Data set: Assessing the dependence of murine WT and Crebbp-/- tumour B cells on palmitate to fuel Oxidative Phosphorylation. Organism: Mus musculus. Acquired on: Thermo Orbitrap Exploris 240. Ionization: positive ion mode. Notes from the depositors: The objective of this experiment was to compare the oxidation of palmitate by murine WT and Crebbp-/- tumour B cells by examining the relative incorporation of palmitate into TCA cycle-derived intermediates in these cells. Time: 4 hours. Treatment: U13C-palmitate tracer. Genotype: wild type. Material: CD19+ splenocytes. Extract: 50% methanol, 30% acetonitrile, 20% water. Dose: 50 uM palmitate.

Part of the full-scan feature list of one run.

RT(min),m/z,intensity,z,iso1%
15.20,864.786,4.3e5,1,17
15.20,663.848,4.2e5,-,-
15.20,590.857,3.7e5,-,-
15.20,843.305,2.8e5,-,-
15.20,623.830,2.5e5,-,-
15.20,634.821,2.1e5,-,-
15.20,698.769,2.0e5,-,-
15.20,644.341,1.9e5,-,-
15.20,256.059,1.6e5,-,-
15.20,832.315,1.5e5,2,73
15.20,186.957,1.1e5,-,-
15.20,855.768,9.8e4,-,-
15.20,751.776,9.7e4,-,-
15.20,532.833,9.6e4,-,-
15.20,666.322,8.8e4,-,-
15.20,86.537,8.4e4,-,-
15.20,625.802,7.0e4,-,-
15.20,119.070,6.7e4,-,-
15.20,435.855,6.3e4,-,-
15.21,705.839,5.3e5,-,-
15.21,234.911,5.2e5,-,-
15.21,106.972,4.1e5,-,-
15.21,718.835,3.0e5,-,-
15.21,168.951,2.6e5,-,-
15.21,770.314,2.4e5,2,51
15.21,802.786,2.3e5,-,-
15.21,340.869,1.7e5,-,-
15.21,298.922,1.6e5,-,-
15.21,226.994,1.5e5,-,-
15.21,812.806,1.3e5,-,-
15.21,896.288,1.1e5,2,67
15.21,209.973,7.6e4,-,-
15.21,316.921,7.5e4,-,-
15.21,234.896,7.4e4,-,-
15.21,168.916,6.7e4,-,-
15.21,214.029,6.5e4,-,-
15.21,91.422,6.1e4,-,-
15.21,95.219,4.8e4,-,-
15.23,226.905,1.7e5,-,-
15.23,699.797,1.6e5,-,-
